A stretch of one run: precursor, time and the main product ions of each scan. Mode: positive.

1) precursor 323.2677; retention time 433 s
m/e                   RelativeIntensity [%]
69.074                34.0
81.074                50.1
83.090                62.3
93.075                52.8
95.090                88.7
97.069                39.5
97.106                68.7
107.091               67.4
109.106               55.7
111.121               26.4
121.106               76.0
123.121               26.7
125.101               33.1
135.122               100.0
139.117               42.6
149.138               86.7
153.133               44.8
163.154               54.7
177.171               47.4
247.251               68.8
265.261               38.3
306.292               32.3

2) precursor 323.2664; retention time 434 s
m/e                   RelativeIntensity [%]
69.074                29.9
81.074                64.8
83.090                53.2
93.074                36.7
95.090                84.4
97.068                31.2
97.105                54.2
107.090               49.1
109.106               45.6
111.085               34.5
111.122               27.3
121.106               75.6
125.100               33.5
135.122               100.0
139.116               43.2
149.137               70.6
153.133               37.7
163.154               52.8
177.170               34.5
191.186               26.9
247.249               71.8
265.261               28.6

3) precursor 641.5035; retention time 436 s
m/e                   RelativeIntensity [%]
85.105                5.4
89.064                23.1
113.135               3.1
133.090               41.9
163.081               5.0
177.118               20.8
221.146               3.2
321.219               4.7
339.231               52.6
340.234               8.8
357.242               100.0
358.246               22.5
359.247               3.3
375.253               54.3
376.258               9.2
639.428               18.1
639.507               29.6
641.512               3.8

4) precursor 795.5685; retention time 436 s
m/e                   RelativeIntensity [%]
133.091               0.9
792.622               0.6
793.549               0.5
795.569               100.0

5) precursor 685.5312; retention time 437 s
m/e                   RelativeIntensity [%]
71.088                5.7
85.105                15.0
87.048                6.9
89.063                64.5
97.107                4.0
99.121                5.3
111.120               5.0
113.136               7.0
117.095               8.2
127.154               7.0
133.090               100.0
134.094               8.3
161.122               5.5
175.102               5.5
177.118               50.4
183.218               5.7
221.146               10.9
271.273               8.7
315.297               6.5
682.463               6.2
683.454               20.9
685.533               5.9

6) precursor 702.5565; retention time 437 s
m/e                   RelativeIntensity [%]
85.105                11.3
87.048                4.2
89.063                51.3
99.121                5.4
113.136               9.1
117.095               7.1
127.151               6.4
131.074               5.4
133.090               100.0
134.094               6.7
177.117               56.0
178.122               4.5
183.216               6.3
221.146               15.7
227.243               5.7
265.172               6.0
271.270               7.0
315.299               9.6
503.320               8.8
685.531               27.4
686.534               11.6
702.557               50.4

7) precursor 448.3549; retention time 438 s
m/e                   RelativeIntensity [%]
103.058               3.4
120.084               100.0
121.088               10.9
131.053               3.2
149.064               6.4
166.091               85.8
167.094               9.4
445.353               13.2

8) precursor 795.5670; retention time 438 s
m/e                   RelativeIntensity [%]
133.090               1.0
177.117               0.6
795.568               100.0

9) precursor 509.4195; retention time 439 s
m/e                   RelativeIntensity [%]
71.089                10.3
85.105                31.5
89.063                94.9
97.105                6.2
99.121                5.5
104.110               29.5
125.003               10.6
133.090               100.0
144.080               7.1
155.015               6.5
177.117               35.0
184.079               33.0
283.183               8.8
289.171               6.7
327.211               5.4
333.200               7.1
353.317               6.2
377.225               5.9
429.311               8.0
447.325               5.8
493.364               6.0
507.345               87.6

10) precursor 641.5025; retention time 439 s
m/e                   RelativeIntensity [%]
71.090                7.5
85.105                12.7
87.048                5.2
89.063                59.5
99.121                6.2
111.121               5.5
113.136               5.9
117.095               9.6
133.090               100.0
134.093               8.6
177.117               44.5
178.122               5.3
221.145               8.7
271.270               6.0
339.230               11.9
340.232               7.0
357.241               25.1
358.247               5.5
375.252               14.9
406.271               5.2
639.429               6.2
639.510               6.1

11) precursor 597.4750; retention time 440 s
m/e                   RelativeIntensity [%]
71.089                4.5
85.104                12.3
87.048                6.0
89.064                64.0
99.120                5.7
111.121               4.5
113.136               5.9
117.095               6.5
127.153               5.7
133.090               100.0
134.094               6.5
177.117               45.1
221.144               6.8
247.250               14.3
265.260               21.7
271.274               4.5
283.271               23.9
299.267               10.8
362.242               5.4
371.238               4.4
415.267               7.9
595.400               11.4

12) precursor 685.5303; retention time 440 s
m/e                   RelativeIntensity [%]
71.090                5.6
85.105                12.3
87.048                3.8
89.063                57.9
99.120                5.8
113.136               7.6
117.095               9.6
127.152               6.7
131.073               4.4
133.090               100.0
134.094               4.7
177.118               44.8
183.216               8.8
221.145               12.0
227.246               4.7
271.272               4.5
315.300               7.4
384.258               4.1
503.325               4.5
682.466               3.8
683.456               4.5
685.528               3.9

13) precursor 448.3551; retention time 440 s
m/e                   RelativeIntensity [%]
95.088                3.1
120.085               100.0
121.088               7.0
149.064               6.2
166.091               83.1
167.094               9.0
251.087               3.2
277.104               3.1
445.354               68.7
446.357               15.9

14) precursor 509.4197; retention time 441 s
m/e                   RelativeIntensity [%]
71.090                12.7
85.104                22.9
86.100                5.3
87.046                3.7
89.063                100.0
104.110               28.7
113.136               4.9
117.095               4.7
125.004               10.8
127.152               3.7
133.090               90.2
134.094               7.3
177.117               29.1
181.032               6.1
184.079               33.2
240.106               6.5
274.186               4.5
283.186               8.1
289.173               5.9
327.210               11.3
333.202               6.9
507.347               20.7

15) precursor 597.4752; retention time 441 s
m/e                   RelativeIntensity [%]
71.090                6.6
85.105                16.8
87.047                5.2
89.063                66.3
99.121                6.0
111.121               5.3
113.136               7.1
117.094               5.7
127.152               6.2
133.090               100.0
134.094               7.7
177.117               45.4
183.217               5.8
221.145               6.4
227.243               4.0
247.248               7.0
265.259               9.0
283.272               18.4
299.267               21.8
371.241               4.5
415.267               5.2
595.396               7.3

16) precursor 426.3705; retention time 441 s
m/e                   RelativeIntensity [%]
83.090                3.1
85.032                77.1
86.037                2.4
95.089                3.2
109.105               2.5
121.105               5.0
135.122               4.2
144.106               16.4
251.087               2.4
255.167               2.8
265.260               4.2
274.186               3.3
283.197               2.5
309.288               55.9
310.292               8.6
367.296               13.8
368.303               2.5
426.371               100.0

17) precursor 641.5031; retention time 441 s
m/e                   RelativeIntensity [%]
71.091                6.8
85.105                18.0
87.047                6.0
89.063                61.2
99.120                6.1
111.120               4.6
113.136               5.9
117.094               7.3
127.153               6.9
133.090               100.0
134.093               7.2
177.117               44.0
178.119               6.4
183.217               9.9
221.144               7.7
227.245               4.0
315.301               4.2
357.241               5.3
415.266               4.0
459.295               4.7
639.424               4.4
641.496               5.3

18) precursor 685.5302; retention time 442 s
m/e                   RelativeIntensity [%]
71.090                5.8
85.105                11.8
87.047                7.0
89.063                47.7
99.121                5.2
113.136               7.4
117.094               11.2
127.151               8.3
131.074               6.0
133.090               100.0
134.093               5.4
177.117               46.0
183.217               11.8
221.146               11.5
227.243               4.1
271.271               4.2
315.298               4.0
355.290               4.2
450.801               4.0
503.321               4.3
683.457               3.9
685.535               4.6

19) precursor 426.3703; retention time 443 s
m/e                   RelativeIntensity [%]
85.032                86.3
86.036                4.3
89.063                5.7
95.089                3.7
121.105               3.7
135.122               5.7
144.107               14.6
207.060               6.0
233.078               4.9
251.087               5.6
255.164               3.5
265.261               4.8
274.189               8.6
277.104               7.1
283.197               4.2
309.287               38.8
310.292               4.7
355.227               5.0
367.295               13.1
373.234               4.2
406.269               5.6
426.370               100.0

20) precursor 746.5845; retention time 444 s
m/e                   RelativeIntensity [%]
85.105                8.7
89.063                41.3
99.121                4.6
113.136               7.1
117.095               8.8
127.153               6.9
133.090               100.0
134.093               5.9
141.168               4.5
161.122               4.8
175.101               5.1
177.117               58.3
183.216               17.1
221.144               15.2
227.243               7.7
265.172               8.1
271.271               12.5
315.300               10.6
547.350               6.9
729.558               26.9
730.559               11.7
746.585               57.5

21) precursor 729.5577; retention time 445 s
m/e                   RelativeIntensity [%]
71.090                4.0
85.104                10.2
87.047                4.7
89.063                48.8
99.121                4.9
113.136               6.8
117.095               8.9
127.152               7.6
131.075               4.3
133.090               100.0
134.094               7.1
175.100               4.4
177.117               50.1
178.120               5.9
183.217               15.2
221.144               11.0
227.244               5.4
265.174               4.1
271.271               8.2
315.298               6.3
384.260               3.2
547.350               3.7

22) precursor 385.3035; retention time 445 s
m/e                   RelativeIntensity [%]
89.063                3.1
145.022               1.7
161.066               1.8
163.032               4.0
181.043               2.8
183.084               3.5
189.048               4.1
205.099               2.7
207.059               9.6
225.072               4.6
227.111               2.4
230.159               1.7
233.078               7.5
249.123               2.9
251.087               17.1
277.104               13.9
293.155               1.9
321.130               5.3
362.242               7.9
362.748               4.1
365.158               3.1
385.304               100.0

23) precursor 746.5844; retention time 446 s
m/e                   RelativeIntensity [%]
71.089                5.7
85.105                9.4
89.063                55.7
99.120                7.6
113.136               8.9
117.095               10.3
127.152               7.7
133.090               100.0
134.093               7.7
175.102               6.2
177.118               58.3
183.216               20.9
221.145               13.0
227.243               8.7
265.173               7.0
271.272               12.1
309.199               6.0
315.298               10.0
547.350               7.8
729.559               25.5
730.562               9.1
746.584               56.2

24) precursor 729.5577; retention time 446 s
m/e                   RelativeIntensity [%]
85.105                12.0
87.047                6.1
89.063                61.3
99.121                5.1
113.136               6.7
117.094               10.0
127.152               9.3
131.074               5.6
133.090               100.0
134.093               8.8
141.169               5.3
161.123               5.5
175.103               5.1
177.117               47.8
178.122               5.1
183.216               17.3
221.143               9.4
227.243               5.0
271.271               7.5
315.298               5.5
406.272               4.6
729.564               4.8

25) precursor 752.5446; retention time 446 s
m/e                   RelativeIntensity [%]
751.541               100.0
752.544               38.2

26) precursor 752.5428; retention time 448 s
m/e                   RelativeIntensity [%]
751.540               100.0
752.544               37.7

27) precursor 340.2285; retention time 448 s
m/e                   RelativeIntensity [%]
105.037               19.0
142.165               7.7
145.022               5.2
161.069               7.4
163.032               7.1
163.080               16.5
181.044               5.8
183.083               7.5
189.049               5.7
205.097               6.0
207.059               18.0
225.071               5.9
233.076               13.2
249.125               5.4
251.088               24.7
277.103               24.1
280.272               20.9
298.282               45.9
299.289               5.3
318.216               14.7
321.130               7.8
340.229               100.0

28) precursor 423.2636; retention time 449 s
m/e                   RelativeIntensity [%]
134.988               10.6
152.999               43.7
162.984               33.6
180.995               100.0
181.998               4.4
199.006               15.4
237.059               4.3

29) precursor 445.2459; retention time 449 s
m/e                   RelativeIntensity [%]
179.073               4.5
259.042               3.5
315.106               4.6
389.181               6.6
443.348               100.0
445.246               14.4

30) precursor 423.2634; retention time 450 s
m/e                   RelativeIntensity [%]
134.988               11.4
153.000               47.5
162.984               35.3
180.995               100.0
181.999               4.5
199.006               15.4
237.059               4.4

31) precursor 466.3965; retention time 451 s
m/e                   RelativeIntensity [%]
71.090                11.1
85.105                24.6
89.063                100.0
90.067                4.1
97.104                3.6
99.121                3.9
113.137               4.6
117.092               3.4
133.090               84.2
134.095               5.7
153.000               3.8
161.071               8.8
162.983               5.9
177.117               25.6
178.122               3.7
180.996               28.6
195.128               6.2
199.006               6.4
237.061               3.8
239.156               9.8
252.173               22.3
283.184               13.0

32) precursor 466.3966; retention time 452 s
m/e                   RelativeIntensity [%]
71.089                16.8
85.105                23.5
89.063                100.0
90.065                5.1
107.073               4.7
111.119               4.2
113.136               4.7
133.090               76.6
134.093               9.8
152.999               6.4
161.069               6.8
162.984               6.3
177.117               29.2
178.120               4.3
180.995               29.0
183.218               4.8
195.129               7.0
199.006               7.0
237.059               4.5
239.156               6.7
252.175               18.5
283.183               12.2

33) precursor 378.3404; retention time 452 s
m/e                   RelativeIntensity [%]
71.089                21.7
83.089                5.5
85.105                33.3
89.063                100.0
90.067                15.2
113.136               4.9
133.091               54.3
134.094               6.0
145.103               11.6
147.125               10.0
149.017               5.6
151.102               10.6
157.105               5.5
159.123               5.7
173.137               4.4
177.114               6.5
195.130               38.5
203.182               5.0
221.130               4.6
230.160               9.4
367.205               21.3
368.210               7.9

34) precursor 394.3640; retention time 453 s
m/e                   RelativeIntensity [%]
71.090                20.5
83.089                7.6
85.104                31.8
89.063                100.0
107.075               7.3
109.105               8.5
111.122               8.5
113.137               8.9
133.090               84.8
134.090               13.2
147.043               8.1
151.101               35.2
157.107               11.8
159.122               18.0
177.118               19.5
195.128               93.7
230.161               13.4
330.287               9.7
367.207               8.6
377.337               17.0
391.770               7.2
392.290               16.4

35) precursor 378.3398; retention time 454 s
m/e                   RelativeIntensity [%]
71.090                17.0
85.104                36.1
89.063                100.0
105.073               7.7
107.068               6.5
133.090               62.4
134.098               7.6
149.019               4.5
151.103               9.0
159.121               6.4
177.118               6.3
183.213               7.0
195.128               49.4
196.134               5.3
215.026               5.0
367.206               19.6
368.215               9.7

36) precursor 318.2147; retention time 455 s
m/e                   RelativeIntensity [%]
105.038               13.2
106.040               8.8
139.055               4.9
145.020               4.8
149.064               39.7
150.067               26.1
161.069               15.5
163.033               22.4
181.043               20.5
183.083               9.6
189.048               8.0
205.098               19.1
207.059               41.7
225.071               7.4
227.111               11.9
233.076               18.9
251.086               43.3
259.094               4.5
274.189               4.2
277.104               37.7
296.200               13.4
318.214               100.0

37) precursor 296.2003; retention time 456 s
m/e                   RelativeIntensity [%]
100.993               5.1
119.004               8.9
126.048               6.4
137.016               5.1
139.055               8.2
145.021               12.7
148.060               9.2
161.069               34.5
163.033               25.9
181.043               15.2
183.083               27.7
189.049               13.1
205.097               19.8
207.060               47.7
208.063               5.6
233.075               26.5
251.086               47.8
252.090               7.8
274.189               10.2
275.199               4.9
277.103               38.5
296.200               100.0

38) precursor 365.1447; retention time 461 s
m/e                   RelativeIntensity [%]
95.089                6.4
105.039               6.2
105.073               5.4
161.136               5.6
181.043               5.6
207.064               8.1
243.113               5.1
251.090               9.0
317.184               11.5
335.198               11.9
362.248               6.6
363.230               9.5
365.145               100.0

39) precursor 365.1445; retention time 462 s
m/e                   RelativeIntensity [%]
105.036               12.9
145.103               4.8
151.103               4.6
233.079               5.1
243.104               5.8
251.098               4.8
317.187               13.7
318.195               4.0
335.196               23.6
336.201               7.4
365.144               100.0

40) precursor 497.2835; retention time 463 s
m/e                   RelativeIntensity [%]
89.063                3.1
133.089               4.5
155.014               1.4
177.117               1.5
283.184               2.3
293.141               1.1
295.159               1.2
303.191               2.0
321.137               0.9
367.143               3.2
367.213               1.4
385.157               1.7
395.212               3.4
423.212               1.4
441.162               1.1
441.221               15.9
442.225               4.0
443.225               1.0
443.342               1.1
494.581               1.1
495.319               2.3
497.284               100.0

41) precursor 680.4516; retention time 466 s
m/e                   RelativeIntensity [%]
89.062                3.3
133.089               4.7
144.081               3.3
177.116               3.3
337.112               17.4
338.116               3.2
365.144               36.3
366.148               8.3
677.497               100.0
678.502               42.4
680.450               62.1

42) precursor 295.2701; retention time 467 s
m/e                   RelativeIntensity [%]
81.073                85.8
83.089                60.8
91.057                38.5
93.073                47.5
95.088                100.0
97.104                47.0
105.073               42.1
107.088               56.2
109.105               93.1
111.084               28.9
119.089               72.1
121.104               46.7
123.120               31.1
133.105               60.4
135.120               29.4
147.121               74.3
149.137               38.5
161.136               43.3
163.152               44.0
175.150               32.5
245.233               54.4
256.272               41.3

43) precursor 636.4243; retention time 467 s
m/e                   RelativeIntensity [%]
89.063                3.7
133.089               5.8
144.081               3.1
177.117               4.4
633.470               100.0
633.918               3.1
634.475               38.4
636.422               91.6

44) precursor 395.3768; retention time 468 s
m/e                   RelativeIntensity [%]
81.073                30.2
95.089                26.5
105.072               25.6
107.089               17.5
109.104               22.9
117.073               19.5
119.088               14.0
121.104               16.1
123.120               14.7
131.088               32.7
133.105               47.3
135.122               13.8
145.105               100.0
147.121               52.9
157.105               25.0
159.121               91.9
161.137               20.7
173.137               27.7
185.136               13.3
199.152               18.6
213.169               15.8
395.377               68.8

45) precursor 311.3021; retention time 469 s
m/e                   RelativeIntensity [%]
67.057                3.9
81.074                8.2
83.089                8.1
85.069                4.1
95.089                13.3
97.069                4.5
97.104                8.3
98.073                3.9
105.037               36.0
107.089               11.9
109.104               4.2
121.104               12.1
133.105               4.1
135.119               11.7
136.124               4.8
149.063               100.0
149.139               5.4
150.141               4.4
163.154               8.9

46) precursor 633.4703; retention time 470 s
m/e                   RelativeIntensity [%]
89.063                1.5
133.090               1.5
144.079               0.6
177.118               0.6
337.114               0.7
630.260               0.6
630.441               0.7
631.432               1.6
633.471               100.0

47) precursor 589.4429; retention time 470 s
m/e                   RelativeIntensity [%]
89.063                1.9
133.089               3.2
144.082               1.3
166.093               0.7
177.118               1.4
221.144               0.7
289.168               0.6
333.197               0.7
409.357               1.3
411.370               0.8
587.395               0.6
589.443               100.0

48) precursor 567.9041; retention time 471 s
m/e                   RelativeIntensity [%]
71.090                8.2
89.062                65.7
102.072               12.2
133.089               100.0
144.082               26.1
146.098               6.6
155.101               6.0
166.096               16.2
177.118               50.0
188.107               10.1
199.099               6.6
210.123               6.4
221.144               10.8
283.182               6.9
289.169               12.8
333.200               16.0
377.222               16.4
421.248               6.9
565.380               17.7
566.386               7.1

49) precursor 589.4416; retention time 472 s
m/e                   RelativeIntensity [%]
89.063                1.2
133.088               1.3
144.083               0.5
177.119               1.0
409.358               3.2
410.358               1.2
587.422               0.8
589.443               100.0

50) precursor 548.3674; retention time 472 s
m/e                   RelativeIntensity [%]
545.415               100.0
546.419               43.4
548.367               33.5

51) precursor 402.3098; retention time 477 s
m/e                   RelativeIntensity [%]
83.086                4.0
93.069                4.6
103.056               3.7
105.036               4.5
120.084               100.0
121.066               5.4
121.093               5.0
131.055               4.1
133.101               3.8
135.119               5.8
149.132               4.0
163.078               7.5
166.089               26.8
167.089               4.2
283.271               4.6
399.316               14.1
400.324               13.1

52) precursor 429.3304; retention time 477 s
m/e                   RelativeIntensity [%]
135.122               3.2
311.301               100.0
312.303               21.8
427.348               38.7

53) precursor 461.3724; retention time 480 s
m/e                   RelativeIntensity [%]
95.088                5.4
107.089               6.8
121.105               6.1
133.105               6.7
157.103               5.9
159.120               10.3
169.105               5.8
183.121               10.0
189.165               5.8
197.135               6.6
199.152               13.1
211.152               9.7
225.170               9.7
229.131               7.1
239.185               10.6
285.190               5.9
379.342               10.0
380.352               5.6
425.350               9.2
426.355               7.4
458.364               100.0
459.363               33.4

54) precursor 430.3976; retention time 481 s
m/e                   RelativeIntensity [%]
85.032                3.7
311.301               100.0
312.305               21.0
381.325               7.9
382.327               4.4
427.345               10.3
428.342               6.8
430.399               9.6

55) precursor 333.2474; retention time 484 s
m/e                   RelativeIntensity [%]
105.037               26.6
106.037               4.3
149.062               100.0
150.064               12.3
333.248               38.5

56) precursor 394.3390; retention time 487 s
m/e                   RelativeIntensity [%]
67.058                4.0
81.073                10.7
86.099                100.0
93.072                5.7
95.088                12.8
107.088               4.4
109.104               7.6
121.104               3.0
123.121               7.1
132.105               61.7
133.107               12.4
145.105               4.6
157.106               5.1
159.121               6.5
161.134               3.6
337.212               3.2

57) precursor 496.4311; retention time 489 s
m/e                   RelativeIntensity [%]
89.060                17.6
133.088               30.5
177.115               15.2
283.181               9.5
339.223               6.5
365.202               70.4
366.203               18.4
385.159               7.5
393.205               23.2
441.215               14.0
479.347               7.4
493.243               6.7
493.339               100.0
494.344               54.6
494.579               40.5

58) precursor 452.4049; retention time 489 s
m/e                   RelativeIntensity [%]
81.073                9.9
85.031                16.4
89.063                14.4
120.084               8.8
127.079               7.5
133.090               28.1
134.092               6.5
135.120               6.4
140.072               42.6
147.121               6.1
161.137               9.7
221.158               6.3
297.093               13.9
389.352               15.2
399.326               7.8
417.347               13.2
418.347               6.2
449.310               100.0
450.314               35.8

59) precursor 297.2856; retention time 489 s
m/e                   RelativeIntensity [%]
69.073                37.3
79.057                32.0
81.073                43.3
83.089                64.3
93.073                62.5
95.089                64.0
97.068                50.3
97.104                56.6
107.089               71.3
109.104               40.5
111.083               31.1
111.120               20.9
121.104               89.7
125.099               20.2
135.120               100.0
139.115               19.4
149.136               64.1
163.152               29.7
177.168               17.0
191.184               15.7
247.248               33.5
265.259               17.5

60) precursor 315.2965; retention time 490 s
m/e                   RelativeIntensity [%]
69.073                20.0
81.073                26.7
83.089                43.3
93.073                43.6
95.089                49.2
97.068                34.8
97.104                51.4
107.088               56.6
109.104               33.2
111.083               23.4
111.120               26.9
121.104               79.8
125.099               19.4
135.120               100.0
139.115               19.9
149.063               34.2
149.136               71.9
163.152               31.2
177.168               21.3
191.184               18.8
247.248               64.9
265.259               34.8

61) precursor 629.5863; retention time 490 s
m/e                   RelativeIntensity [%]
121.104               3.3
135.120               5.6
149.136               5.3
153.131               3.0
163.152               3.9
177.168               3.0
247.248               31.5
248.251               6.6
265.259               46.1
266.262               9.3
297.286               100.0
298.289               20.9

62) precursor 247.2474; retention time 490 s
m/e                   RelativeIntensity [%]
67.058                6.1
79.057                37.3
81.073                24.8
83.089                6.2
91.058                17.8
93.073                87.0
95.052                9.0
95.089                32.8
105.046               11.6
105.073               10.6
107.089               94.6
109.103               21.9
115.966               6.6
121.104               100.0
135.120               85.2
136.123               8.8
149.136               35.9
151.152               6.2
163.152               17.3
177.167               11.2
205.199               6.8
247.248               19.5

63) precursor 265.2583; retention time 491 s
m/e                   RelativeIntensity [%]
67.058                15.8
69.074                22.8
79.057                39.1
81.072                65.1
83.089                45.8
93.073                69.3
95.088                86.4
97.067                38.3
97.104                36.7
107.088               72.9
109.104               47.9
111.083               31.3
121.104               68.3
123.120               20.2
125.099               18.4
135.119               100.0
139.115               12.9
149.136               43.5
163.151               21.6
177.167               15.2
247.246               37.8
265.258               47.0

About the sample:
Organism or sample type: Homo sapiens
Instrument: maXis
Preparation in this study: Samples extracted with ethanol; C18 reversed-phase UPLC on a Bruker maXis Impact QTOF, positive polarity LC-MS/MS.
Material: feces
Method: C18 RP-UPLC maXis Impact positive mode
Clinical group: healthy late preterm infant
